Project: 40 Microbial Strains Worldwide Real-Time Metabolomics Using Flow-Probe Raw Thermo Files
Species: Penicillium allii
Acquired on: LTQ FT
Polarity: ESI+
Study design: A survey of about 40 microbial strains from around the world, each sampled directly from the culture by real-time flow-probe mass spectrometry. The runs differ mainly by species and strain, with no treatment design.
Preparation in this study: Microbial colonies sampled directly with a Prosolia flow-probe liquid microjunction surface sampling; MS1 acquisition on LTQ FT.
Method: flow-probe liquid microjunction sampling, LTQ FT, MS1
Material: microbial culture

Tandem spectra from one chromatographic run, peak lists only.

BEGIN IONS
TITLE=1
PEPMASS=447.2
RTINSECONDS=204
337.2 7
428.2 8
429.6 65
430.1 100
431.0 41
END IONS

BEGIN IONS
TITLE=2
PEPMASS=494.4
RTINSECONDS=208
346.1 10
394.1 28
395.1 8
448.1 6
465.1 100
466.2 27
END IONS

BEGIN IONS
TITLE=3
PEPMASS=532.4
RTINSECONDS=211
334.1 15
346.1 5
385.0 15
411.3 5
415.2 5
433.0 50
434.1 5
473.3 4
485.8 5
487.0 17
488.2 26
489.3 8
497.2 14
503.3 23
504.1 100
505.3 11
513.2 14
514.2 13
515.1 15
END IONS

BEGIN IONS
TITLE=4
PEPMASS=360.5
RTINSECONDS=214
213.0 13
214.1 10
228.0 100
229.1 15
230.0 12
231.1 4
240.2 6
268.2 13
269.0 19
270.0 15
270.9 33
272.1 6
286.9 13
287.9 13
288.8 31
290.0 6
299.2 5
301.2 5
303.1 4
315.1 15
316.1 6
317.0 6
319.1 6
325.1 6
341.3 91
342.2 35
343.1 65
END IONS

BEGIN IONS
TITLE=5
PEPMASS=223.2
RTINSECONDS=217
160.8 7
162.8 21
164.9 8
176.9 5
178.9 7
181.0 4
192.9 6
194.0 5
194.9 6
204.0 7
205.0 31
206.0 5
206.9 100
208.0 9
208.9 48
210.9 7
END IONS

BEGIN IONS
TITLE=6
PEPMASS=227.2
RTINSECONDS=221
82.9 5
95.0 7
96.8 20
109.0 5
124.9 11
135.0 6
144.0 5
153.0 4
158.8 48
165.0 4
166.9 5
170.9 38
181.0 7
182.0 4
182.9 7
183.9 4
184.9 6
189.0 4
191.1 11
198.0 4
198.9 9
208.1 77
209.0 100
210.0 28
210.9 21
213.0 4
END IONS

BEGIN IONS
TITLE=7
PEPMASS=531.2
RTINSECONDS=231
273.2 10
334.2 23
383.2 8
411.3 18
412.3 13
413.2 11
415.1 9
433.2 22
441.0 8
460.2 11
463.0 9
471.2 10
472.2 9
473.3 12
483.6 9
484.7 19
486.1 11
487.2 17
488.3 83
494.1 9
495.1 24
497.3 41
502.3 21
503.2 100
504.3 48
512.2 30
513.2 74
514.4 19
END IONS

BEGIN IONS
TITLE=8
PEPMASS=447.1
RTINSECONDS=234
200.0 4
337.3 9
428.3 9
429.6 81
430.1 100
430.9 38
END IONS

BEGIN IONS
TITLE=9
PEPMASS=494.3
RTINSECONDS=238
346.1 9
394.0 27
395.1 8
448.2 6
465.2 100
466.1 23
END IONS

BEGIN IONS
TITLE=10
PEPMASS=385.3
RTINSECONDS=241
227.1 11
236.8 10
255.2 7
272.0 86
273.0 20
286.0 16
287.0 35
295.2 9
296.2 6
297.2 9
311.2 7
313.0 9
316.8 10
324.3 93
325.3 16
326.1 7
327.1 11
338.9 15
340.0 28
341.0 11
342.0 10
343.0 11
348.0 9
349.0 17
357.3 6
366.2 60
367.2 100
368.2 31
END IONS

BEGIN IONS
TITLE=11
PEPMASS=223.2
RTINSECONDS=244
148.9 5
160.9 8
162.8 21
164.8 9
167.0 4
177.0 6
179.0 8
181.0 4
192.9 6
194.0 4
195.0 7
204.0 8
204.9 34
205.9 6
206.9 100
208.0 8
208.9 49
210.9 7
END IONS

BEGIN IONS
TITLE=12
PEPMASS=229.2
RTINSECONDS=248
80.8 7
82.9 8
88.9 6
96.8 55
102.9 8
104.8 21
134.9 7
150.9 100
152.0 10
154.9 18
159.1 7
168.9 6
171.0 6
172.1 5
173.1 13
174.9 20
183.0 7
184.9 9
186.0 8
187.1 7
193.0 26
194.1 7
201.0 9
210.1 30
211.0 79
212.0 26
213.0 6
214.0 6
END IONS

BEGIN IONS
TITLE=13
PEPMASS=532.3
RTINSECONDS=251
334.2 15
346.2 4
385.2 17
411.3 4
415.1 6
433.1 44
473.2 4
487.1 16
488.2 26
489.4 8
497.2 14
503.3 23
504.2 100
505.2 4
513.2 15
514.2 15
515.2 15
END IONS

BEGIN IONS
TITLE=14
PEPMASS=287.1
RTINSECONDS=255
150.9 4
241.2 4
242.9 5
258.2 5
268.2 34
269.1 21
269.9 100
270.9 65
END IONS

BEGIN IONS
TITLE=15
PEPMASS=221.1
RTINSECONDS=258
72.8 35
80.8 11
90.7 19
121.0 7
132.9 35
137.0 7
147.0 5
151.1 5
154.9 6
161.0 10
162.8 30
164.1 5
164.9 48
175.0 15
176.0 9
176.9 41
178.0 7
178.9 13
192.0 7
193.0 32
194.0 5
202.0 15
203.0 100
204.0 19
205.0 23
206.1 6
207.0 10
220.9 5
END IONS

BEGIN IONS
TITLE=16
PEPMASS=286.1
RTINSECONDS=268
240.2 4
267.0 6
268.3 11
268.9 100
269.9 38
END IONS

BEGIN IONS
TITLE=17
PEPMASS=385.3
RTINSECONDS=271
185.1 7
227.1 9
236.9 7
255.1 7
272.0 98
273.0 19
283.2 8
286.1 15
287.1 39
295.2 9
296.2 7
297.4 12
311.3 7
313.0 9
316.9 7
324.3 100
325.3 21
327.1 10
338.1 10
339.0 13
340.2 27
341.1 9
342.0 8
349.1 9
357.2 9
366.2 66
367.2 95
368.2 39
END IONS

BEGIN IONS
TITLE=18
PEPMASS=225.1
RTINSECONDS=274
95.0 4
123.0 5
125.0 4
137.0 4
151.0 5
160.8 5
162.9 5
164.8 12
169.1 6
179.1 8
181.0 12
182.0 5
183.0 14
189.1 9
196.1 4
197.0 14
201.0 5
206.0 20
207.0 94
208.0 78
208.9 100
209.9 24
210.9 37
END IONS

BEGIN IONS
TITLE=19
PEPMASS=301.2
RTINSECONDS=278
170.9 18
189.0 11
207.2 8
213.1 7
227.0 7
229.0 10
230.0 7
240.2 24
241.1 8
242.1 7
243.1 9
244.1 9
245.0 21
254.1 10
255.1 18
256.0 19
257.0 25
258.0 15
264.1 9
265.1 14
266.0 7
272.1 13
273.0 38
274.1 7
282.2 99
283.1 100
284.1 49
285.1 10
END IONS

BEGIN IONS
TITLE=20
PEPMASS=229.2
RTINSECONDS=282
80.8 7
82.9 9
88.9 6
96.9 50
103.0 10
104.8 21
108.9 5
134.9 6
150.9 100
151.9 10
154.9 20
159.0 9
169.0 7
171.0 5
173.0 14
175.0 18
182.1 6
183.0 5
184.9 12
186.0 8
187.1 8
193.0 25
194.1 6
201.0 10
210.1 33
211.0 81
212.0 26
213.0 7
END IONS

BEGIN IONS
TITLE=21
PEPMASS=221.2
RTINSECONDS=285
72.8 32
80.8 9
90.8 19
121.0 7
132.9 29
135.0 5
137.0 7
149.0 6
151.0 6
155.0 6
161.0 10
162.8 35
164.9 42
175.0 14
175.9 7
176.9 37
178.0 8
179.0 13
185.1 6
192.0 8
193.0 33
194.1 6
202.0 15
203.0 100
204.0 22
205.0 20
206.1 7
206.9 9
END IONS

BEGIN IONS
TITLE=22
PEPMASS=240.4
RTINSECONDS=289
80.9 16
82.9 12
95.0 35
97.0 10
108.9 54
110.0 7
110.9 7
123.0 13
132.9 23
165.0 11
169.0 14
181.0 9
182.9 100
184.1 12
185.1 9
194.0 6
195.0 9
195.9 13
197.0 18
198.1 7
199.0 10
205.1 8
211.0 10
212.1 22
213.0 8
221.0 61
222.0 80
223.0 59
END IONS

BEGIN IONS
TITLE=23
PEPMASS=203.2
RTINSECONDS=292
110.9 21
119.0 5
121.0 8
123.0 4
128.9 56
132.9 11
134.9 13
143.0 6
145.0 7
146.0 4
146.9 33
156.9 68
158.0 4
159.0 14
160.0 7
160.9 40
162.0 5
174.0 6
174.9 26
176.0 5
184.0 14
184.9 100
185.9 15
187.0 4
202.9 7
END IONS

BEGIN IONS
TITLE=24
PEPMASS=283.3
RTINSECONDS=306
94.9 9
96.9 7
109.0 5
121.0 6
133.0 10
134.1 10
135.0 8
149.1 5
177.0 13
195.0 5
209.1 4
211.0 14
223.1 6
225.0 7
227.1 4
237.0 8
238.1 6
239.0 9
247.1 15
255.0 5
264.1 22
265.1 76
266.0 66
266.9 100
268.0 32
268.9 8
END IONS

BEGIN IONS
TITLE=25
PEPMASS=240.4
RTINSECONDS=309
80.8 13
82.9 15
95.0 34
96.9 6
108.9 54
111.0 8
123.0 10
132.9 26
151.0 6
165.1 9
168.9 14
177.0 7
181.0 10
183.0 100
184.1 16
185.0 10
195.0 8
196.0 14
197.0 17
198.0 6
199.0 8
205.1 11
211.1 7
212.1 19
213.0 12
221.0 61
222.0 69
223.0 57
END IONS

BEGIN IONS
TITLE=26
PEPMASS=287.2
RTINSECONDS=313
243.0 5
268.2 25
269.1 19
270.0 54
270.9 100
END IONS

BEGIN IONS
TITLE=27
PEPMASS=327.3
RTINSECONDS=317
132.9 22
135.0 9
152.9 14
171.1 8
177.0 12
186.1 34
187.1 8
199.1 12
215.1 38
221.0 8
228.1 10
229.0 25
233.0 54
239.0 9
250.9 34
253.2 8
269.0 8
271.1 18
281.0 19
282.1 16
283.1 19
284.1 9
291.1 12
298.2 17
299.1 8
308.2 46
309.1 100
310.1 35
END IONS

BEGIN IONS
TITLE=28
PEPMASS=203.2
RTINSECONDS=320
69.9 6
95.0 5
100.9 4
107.0 4
110.9 20
119.0 7
121.0 9
123.0 5
128.9 62
129.9 5
133.0 12
134.9 15
143.0 8
145.0 7
146.0 5
147.0 36
156.9 77
158.9 13
159.9 9
161.0 44
162.0 4
174.0 7
175.0 29
184.0 11
184.9 100
185.9 13
187.0 4
202.9 6
END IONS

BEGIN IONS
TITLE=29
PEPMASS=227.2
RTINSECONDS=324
80.9 5
82.9 9
90.8 5
94.9 8
96.9 42
109.0 6
125.0 12
134.9 9
144.0 6
152.9 5
158.8 63
165.0 5
166.9 5
169.1 4
170.9 44
181.0 8
182.0 5
183.0 8
185.0 9
189.0 6
191.0 10
193.2 5
197.1 5
198.9 13
208.0 69
209.0 100
210.0 40
211.0 26
END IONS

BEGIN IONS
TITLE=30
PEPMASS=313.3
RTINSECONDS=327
95.0 19
96.9 9
109.0 22
111.0 10
123.0 17
134.9 37
136.0 21
137.1 14
160.9 42
162.0 50
176.9 20
178.0 18
201.0 10
238.1 10
239.1 37
255.1 18
256.0 26
257.1 67
267.0 21
268.2 50
269.0 34
270.1 12
271.1 10
277.1 13
285.0 11
294.2 69
295.1 100
296.2 75
END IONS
